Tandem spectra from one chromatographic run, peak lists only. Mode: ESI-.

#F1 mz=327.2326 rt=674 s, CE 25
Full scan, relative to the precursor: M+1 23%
75.008 218
79.934 186
130.036 174
144.893 171
229.195 194
283.243 669
301.230 571
327.230 1000

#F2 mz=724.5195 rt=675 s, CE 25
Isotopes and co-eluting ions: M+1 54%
100.933 91
115.920 1000
158.975 904
279.232 182
284.269 49
301.231 118
305.245 52

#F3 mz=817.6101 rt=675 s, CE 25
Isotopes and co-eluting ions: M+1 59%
168.042 85
757.623 1000

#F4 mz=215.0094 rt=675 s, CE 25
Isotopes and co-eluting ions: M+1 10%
214.961 6
215.009 1000
215.049 6
215.058 9
215.128 9

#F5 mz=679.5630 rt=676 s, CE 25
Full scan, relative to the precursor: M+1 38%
112.984 1000
113.988 72
135.308 41
199.299 40
301.221 146
346.648 45

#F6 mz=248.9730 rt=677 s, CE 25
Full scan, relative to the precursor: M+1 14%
112.985 12
248.973 1000

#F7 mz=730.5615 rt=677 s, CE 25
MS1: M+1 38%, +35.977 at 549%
112.985 1000
301.224 58

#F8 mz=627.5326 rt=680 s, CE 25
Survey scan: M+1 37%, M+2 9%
112.098 347
197.217 385
261.934 382
301.209 1000
301.249 717
386.779 410

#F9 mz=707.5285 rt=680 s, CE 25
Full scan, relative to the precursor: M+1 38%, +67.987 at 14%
152.899 358
191.942 367
279.233 751
281.249 538
301.227 1000
507.852 405
565.028 438
641.014 344
653.634 407
661.597 652

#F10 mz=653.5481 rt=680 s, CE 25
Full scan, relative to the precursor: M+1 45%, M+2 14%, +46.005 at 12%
144.901 388
301.200 472
301.234 1000
444.417 350
472.688 416

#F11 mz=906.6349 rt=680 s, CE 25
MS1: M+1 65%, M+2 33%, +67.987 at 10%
155.892 18
283.263 33
301.203 34
301.239 40
307.264 128
459.539 20
709.550 21
770.568 135
807.575 22
906.635 1000

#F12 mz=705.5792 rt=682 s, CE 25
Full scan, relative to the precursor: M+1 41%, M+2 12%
112.985 1000
118.132 231
266.149 244
268.297 217
288.906 219
301.205 569
604.790 214

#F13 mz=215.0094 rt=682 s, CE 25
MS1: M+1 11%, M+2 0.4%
214.960 8
215.009 1000
215.048 6
215.058 7
215.127 8

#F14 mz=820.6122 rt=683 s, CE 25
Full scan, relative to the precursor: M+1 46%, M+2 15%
168.042 80
255.233 532
269.248 482
283.264 542
297.280 288
301.213 50
303.233 142
337.312 68
357.281 140
759.630 46
760.594 1000

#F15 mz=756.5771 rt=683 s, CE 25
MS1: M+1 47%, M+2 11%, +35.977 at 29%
112.985 1000
279.233 45
306.253 43
756.577 69

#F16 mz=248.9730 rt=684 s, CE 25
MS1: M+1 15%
112.985 10
248.973 1000

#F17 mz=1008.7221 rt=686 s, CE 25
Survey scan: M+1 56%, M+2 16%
89.023 117
101.023 147
110.929 69
113.024 93
161.045 158
179.056 210
301.212 69
394.370 83
458.338 76
459.553 76
782.653 87
800.677 94
962.716 1000

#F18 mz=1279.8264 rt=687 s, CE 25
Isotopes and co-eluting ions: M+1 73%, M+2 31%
87.008 229
109.062 50
110.926 63
158.045 139
228.920 107
240.847 63
301.232 72
306.082 824
326.232 54
415.183 66
817.101 62
1279.829 1000

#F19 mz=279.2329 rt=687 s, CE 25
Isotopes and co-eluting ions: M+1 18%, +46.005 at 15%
147.080 20
279.233 1000

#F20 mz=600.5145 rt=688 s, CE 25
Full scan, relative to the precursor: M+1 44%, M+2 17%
151.776 797
244.551 796
246.330 780
254.303 814
478.900 1000

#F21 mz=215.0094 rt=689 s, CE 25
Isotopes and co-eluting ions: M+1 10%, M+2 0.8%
214.960 9
215.009 1000
215.128 10

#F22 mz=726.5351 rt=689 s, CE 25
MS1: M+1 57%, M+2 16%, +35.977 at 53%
100.933 86
115.920 1000
158.975 877
279.233 77

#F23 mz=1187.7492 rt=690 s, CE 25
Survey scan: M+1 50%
78.958 198
152.995 1000
171.006 50
279.233 457
280.236 74
281.248 108
415.226 211
433.236 262
435.250 136
695.466 97
697.481 138
1187.748 558

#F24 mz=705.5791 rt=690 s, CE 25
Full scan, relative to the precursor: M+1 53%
191.010 482
224.092 561
301.235 1000
445.828 567
705.572 627

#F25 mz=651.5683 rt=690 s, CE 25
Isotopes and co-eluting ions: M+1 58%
83.024 113
84.008 1000
301.223 223
308.296 75
566.553 756
642.078 62

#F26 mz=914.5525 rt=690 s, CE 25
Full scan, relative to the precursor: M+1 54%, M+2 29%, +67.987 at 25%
112.985 222
331.264 1000
446.303 44
464.313 90
778.577 973
846.566 100

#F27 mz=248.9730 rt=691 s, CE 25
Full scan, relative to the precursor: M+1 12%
112.984 6
248.973 1000

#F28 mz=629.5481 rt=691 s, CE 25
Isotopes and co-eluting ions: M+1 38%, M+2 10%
110.929 448
237.228 346
301.229 1000
447.067 335

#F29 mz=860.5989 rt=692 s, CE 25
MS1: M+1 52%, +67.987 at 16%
110.939 42
112.985 1000
221.154 163
236.105 267
255.235 47
281.247 43
293.177 237
301.224 181
308.267 52
327.234 58
792.553 59
800.650 114
802.568 58

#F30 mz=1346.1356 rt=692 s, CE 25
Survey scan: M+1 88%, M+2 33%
233.870 52
331.264 1000
464.309 111
642.024 57
778.575 661
1340.160 59

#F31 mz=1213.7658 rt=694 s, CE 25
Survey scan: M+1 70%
78.958 190
152.995 1000
171.006 60
197.206 59
279.232 536
307.263 171
372.456 53
415.225 227
433.237 262
461.267 154
695.467 89
723.493 109
1213.764 705

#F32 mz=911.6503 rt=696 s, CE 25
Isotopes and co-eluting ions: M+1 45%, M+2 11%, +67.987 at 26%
112.985 1000
283.264 76
301.211 51
359.296 183
360.299 156
783.637 219
851.637 261

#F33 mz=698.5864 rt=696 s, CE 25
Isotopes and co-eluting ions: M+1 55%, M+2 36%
197.948 463
279.232 949
413.451 538
698.582 1000

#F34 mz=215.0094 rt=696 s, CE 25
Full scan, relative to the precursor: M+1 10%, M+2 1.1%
214.961 5
215.009 1000
215.048 6
215.058 9
215.128 8

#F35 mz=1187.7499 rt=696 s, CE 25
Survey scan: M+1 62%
78.958 229
152.995 1000
171.005 45
279.233 460
280.235 49
281.249 157
415.226 222
433.236 385
435.251 104
695.467 82
697.482 198
1187.748 555

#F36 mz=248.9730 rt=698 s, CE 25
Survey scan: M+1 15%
112.985 27
248.973 1000

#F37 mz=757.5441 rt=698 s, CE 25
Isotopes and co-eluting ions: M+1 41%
78.958 285
104.060 279
110.936 470
112.985 503
168.043 613
255.807 307
279.233 395
283.264 985
301.200 385
301.233 572
327.233 1000

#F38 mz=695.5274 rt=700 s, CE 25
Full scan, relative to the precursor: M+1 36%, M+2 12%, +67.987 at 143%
112.985 675
125.956 374
127.854 331
202.191 357
279.232 885
301.219 1000

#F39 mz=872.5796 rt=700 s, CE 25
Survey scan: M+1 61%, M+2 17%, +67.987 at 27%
112.984 91
221.154 57
229.197 47
236.105 64
279.233 190
283.243 286
293.178 107
301.234 51
325.311 81
327.233 807
476.351 57
494.362 235
804.593 1000
812.622 193

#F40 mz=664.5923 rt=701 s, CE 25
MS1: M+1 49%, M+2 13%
84.008 137
301.204 73
301.244 44
360.327 99
579.555 57
586.558 50
618.584 1000

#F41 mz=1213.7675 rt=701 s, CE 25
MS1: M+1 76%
78.958 255
152.995 1000
171.006 62
279.234 430
307.265 187
364.023 44
415.226 250
433.234 324
461.266 120
695.469 78
723.500 188
1179.046 46
1213.768 603

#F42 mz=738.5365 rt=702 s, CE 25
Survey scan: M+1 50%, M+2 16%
100.932 69
115.920 1000
158.975 796
255.233 124
303.233 299

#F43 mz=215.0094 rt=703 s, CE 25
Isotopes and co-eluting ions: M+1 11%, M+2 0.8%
215.009 1000
215.059 9
215.128 10

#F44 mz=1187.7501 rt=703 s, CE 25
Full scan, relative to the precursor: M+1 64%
78.958 250
152.995 1000
171.005 50
279.233 519
280.236 47
281.249 176
415.226 218
417.242 58
433.236 457
435.250 90
695.468 78
697.481 245
1187.750 562

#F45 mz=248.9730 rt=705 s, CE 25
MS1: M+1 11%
112.984 26
154.973 6
248.973 1000

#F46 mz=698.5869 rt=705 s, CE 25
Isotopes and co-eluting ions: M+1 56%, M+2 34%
230.117 325
279.234 383
317.767 352
326.325 326
652.592 1000
698.589 932

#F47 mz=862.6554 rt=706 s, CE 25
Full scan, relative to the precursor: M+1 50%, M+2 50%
89.023 101
101.023 93
119.034 70
165.950 55
168.042 106
179.055 73
301.199 89
301.233 97
303.233 317
331.268 60
420.385 94
664.627 153
737.985 69
775.680 66
778.569 121
799.758 69
802.653 906
804.592 83
826.681 376
828.047 76
862.661 1000

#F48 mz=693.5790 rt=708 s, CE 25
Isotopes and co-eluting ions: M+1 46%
112.985 1000
185.063 101
290.219 102
301.212 339
301.247 122
593.100 124

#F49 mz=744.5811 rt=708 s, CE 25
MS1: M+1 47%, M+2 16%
112.985 1000
255.231 42
280.236 70
281.249 484
283.264 150
301.227 59

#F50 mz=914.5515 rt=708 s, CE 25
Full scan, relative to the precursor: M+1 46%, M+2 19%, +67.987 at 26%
112.985 427
259.243 55
303.233 1000
474.335 45
492.347 145
778.576 938
846.545 94

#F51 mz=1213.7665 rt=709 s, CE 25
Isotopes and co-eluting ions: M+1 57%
78.958 214
96.970 43
152.995 1000
171.006 64
176.896 40
218.977 43
279.233 642
282.741 44
293.250 46
301.237 86
307.264 167
415.227 261
433.235 484
461.149 40
569.237 53
723.499 263
777.049 49
822.441 42
887.591 45
1213.765 616

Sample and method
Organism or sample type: Mus musculus
MS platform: Thermo Q Exactive Plus Orbitrap
Study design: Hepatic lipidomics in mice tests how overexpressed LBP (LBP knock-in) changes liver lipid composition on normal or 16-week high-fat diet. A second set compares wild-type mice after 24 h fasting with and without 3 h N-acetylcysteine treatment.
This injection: genotype: wild type; treatment: 24 h fasting then N-acetylcysteine; time: 3 h NAC; method: negative mode, reversed phase C18; material: liver
Project: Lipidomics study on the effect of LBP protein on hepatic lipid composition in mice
